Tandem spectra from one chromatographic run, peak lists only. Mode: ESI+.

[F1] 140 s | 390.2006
Mass	relative abundance
261.123	100
254.154	98
371.239	93
388.182	82
101.066	81
343.192	62
217.106	59
218.109	53
277.144	44
370.190	35
246.150	34
243.134	32
147.060	31

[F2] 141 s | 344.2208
Mass	relative abundance
327.201	100
133.087	17
328.204	14
177.111	7
89.059	5
221.141	3
239.152	2
329.207	1
283.183	1

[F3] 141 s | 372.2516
Mass	relative abundance
327.203	100
354.214	19
328.205	9
103.037	7
133.085	7
177.109	6
89.060	6
309.165	4
156.074	3
251.146	3
356.217	3
228.123	2
176.127	2
131.062	2

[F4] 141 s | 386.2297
Mass	relative abundance
341.181	100
342.183	16
133.097	15
162.114	14
147.059	13
350.214	12
341.326	12
261.129	11
301.927	11
337.225	9
297.170	9
306.191	9
316.821	9
221.117	8

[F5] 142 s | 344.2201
Mass	relative abundance
327.202	100
328.200	26
89.064	19
133.088	17
177.110	16
228.127	14
169.095	12
164.920	11
140.067	8
186.956	8
191.092	8
254.101	8
321.152	8
187.105	7

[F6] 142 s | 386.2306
Mass	relative abundance
341.184	100
235.111	14
306.137	14
365.196	13
173.083	12
207.125	12
342.184	12
175.098	11
352.198	10
323.169	10
370.178	10
191.064	10
327.228	10
350.215	9

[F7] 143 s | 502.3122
Mass	relative abundance
352.236	100
264.184	71
102.054	50
342.203	47
220.157	44
199.115	43
108.056	40
123.099	40
153.070	39
83.047	35
265.187	34
406.241	34
79.052	34
173.140	32

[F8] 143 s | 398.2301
Mass	relative abundance
204.123	100
248.146	62
292.177	61
160.096	49
336.198	45
220.153	25
119.067	23
380.225	22
144.066	21
305.157	20
116.079	19
308.202	17
370.261	17
249.152	17

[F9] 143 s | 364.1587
Mass	relative abundance
86.097	100
362.166	76
252.119	65
285.186	54
230.849	54
305.151	54
197.033	51
362.224	49
235.132	47
263.139	46
345.145	45
185.123	12

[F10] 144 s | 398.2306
Mass	relative abundance
248.145	100
380.232	42
204.126	41
160.095	31
292.179	27
264.177	22
355.214	20
354.212	16
396.239	14
176.131	14
160.079	14
249.152	12
213.099	10
173.079	10

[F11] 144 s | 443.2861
Mass	relative abundance
398.240	100
204.125	48
160.094	24
380.230	15
399.240	15
292.169	10
337.204	10
370.245	10
246.062	8
248.146	8
387.179	7
400.239	6
284.027	6
356.154	6

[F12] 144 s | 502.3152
Mass	relative abundance
502.322	100
500.113	51
116.070	33
101.063	33
182.075	32
195.097	31
468.236	31
193.129	30
483.205	25
228.122	24
222.120	22
385.228	22
228.018	22
335.970	22

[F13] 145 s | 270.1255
Mass	relative abundance
270.128	100
165.087	7
167.067	5
234.156	5
188.130	3
193.791	2

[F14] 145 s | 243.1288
Mass	relative abundance
243.132	100
197.127	28
132.102	22
86.096	14
198.130	8
84.043	6
225.121	5
199.182	5
197.101	4
113.985	4
171.063	3
221.905	3
141.060	3
133.105	3

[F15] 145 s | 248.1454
Mass	relative abundance
188.129	100
248.147	70
230.149	13
206.140	12
170.120	10
189.129	8
204.118	7
91.051	7
245.181	5
131.059	4
188.775	4
88.962	3

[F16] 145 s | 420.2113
Mass	relative abundance
400.260	100
213.088	93
397.056	74
404.222	71
175.008	69
313.198	61
183.973	59
367.167	57
403.205	54
401.245	49
178.117	46
383.204	45
418.191	43
255.048	41

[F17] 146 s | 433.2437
Mass	relative abundance
228.121	100
433.242	14
415.229	12
406.218	11
204.129	10
131.069	9
331.123	8
324.004	8
429.759	8
229.101	8
229.126	8
390.158	8
230.132	7
368.044	7

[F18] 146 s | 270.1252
Mass	relative abundance
137.102	100
181.108	95
214.073	72
156.149	70
253.135	70
268.216	60
264.113	59
180.031	58
209.130	54
188.123	50
251.094	46

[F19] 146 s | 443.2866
Mass	relative abundance
428.249	100
427.226	20
399.252	15
364.257	15
391.081	15
243.137	15
437.275	15
228.117	14
237.073	14
240.154	14
204.123	13
234.131	13
358.792	13
228.033	12

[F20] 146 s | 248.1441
Mass	relative abundance
188.129	100
189.131	15
206.136	9
101.061	8
202.954	5
87.108	4
170.114	4
230.140	4
208.094	3
190.130	3
230.104	3
207.137	3
124.080	1
232.894	1

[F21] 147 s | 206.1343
Mass	relative abundance
170.115	100
103.078	83
109.062	71
190.051	59
189.005	54
190.028	43
188.125	28
187.114	20
159.009	15

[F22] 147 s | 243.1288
Mass	relative abundance
197.131	100
132.101	45
198.132	27
132.125	27
179.096	20
139.019	19
219.089	8

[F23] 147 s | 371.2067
Mass	relative abundance
133.087	100
89.060	71
177.110	62
90.065	46
185.048	45
327.199	39
354.230	37
177.170	31
334.976	29
324.190	28
178.111	28
340.140	28
283.188	26
112.042	25

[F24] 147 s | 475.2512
Mass	relative abundance
270.131	100
182.080	28
466.212	27
228.142	27
228.121	21
226.111	21
412.242	20
410.237	19
449.221	19
431.250	18
428.266	18
148.115	17
271.129	16
277.103	16

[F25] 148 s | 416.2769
Mass	relative abundance
371.226	100
372.234	24
133.085	21
221.135	10
177.112	9
327.202	7
371.270	5
285.171	4
351.194	4
89.059	3
228.111	3
86.086	3
252.156	3
265.174	3

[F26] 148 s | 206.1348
Mass	relative abundance
188.128	100
170.121	27
125.985	13

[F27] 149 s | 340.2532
Mass	relative abundance
322.247	100
209.160	43
338.159	27
96.087	26
185.061	24
322.211	23
129.100	22
236.069	22
336.943	20
173.962	20
280.100	16
323.233	14
172.039	13
210.159	9

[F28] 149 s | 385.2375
Mass	relative abundance
371.227	100
177.111	29
340.257	23
133.084	20
239.147	8
341.262	8
362.048	6
300.171	6
129.116	5
181.172	5
283.186	5
368.225	5
342.267	5
323.247	4

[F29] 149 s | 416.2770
Mass	relative abundance
371.228	100
398.239	52
372.227	18
177.110	18
133.086	17
370.246	11
89.057	7
399.236	7
327.202	6
265.170	5
134.088	5
221.134	4
398.199	4
264.144	4

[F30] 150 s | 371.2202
Mass	relative abundance
133.084	100
177.110	88
89.059	32
283.183	25
327.208	23
241.094	20
221.138	16
175.097	15
99.047	13
90.061	13
308.158	12
265.141	12
203.128	11
134.100	10

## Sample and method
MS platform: maXis
Preparation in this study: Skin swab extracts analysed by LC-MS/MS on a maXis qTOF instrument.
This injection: run type: pooled QC
Study: skin swabs
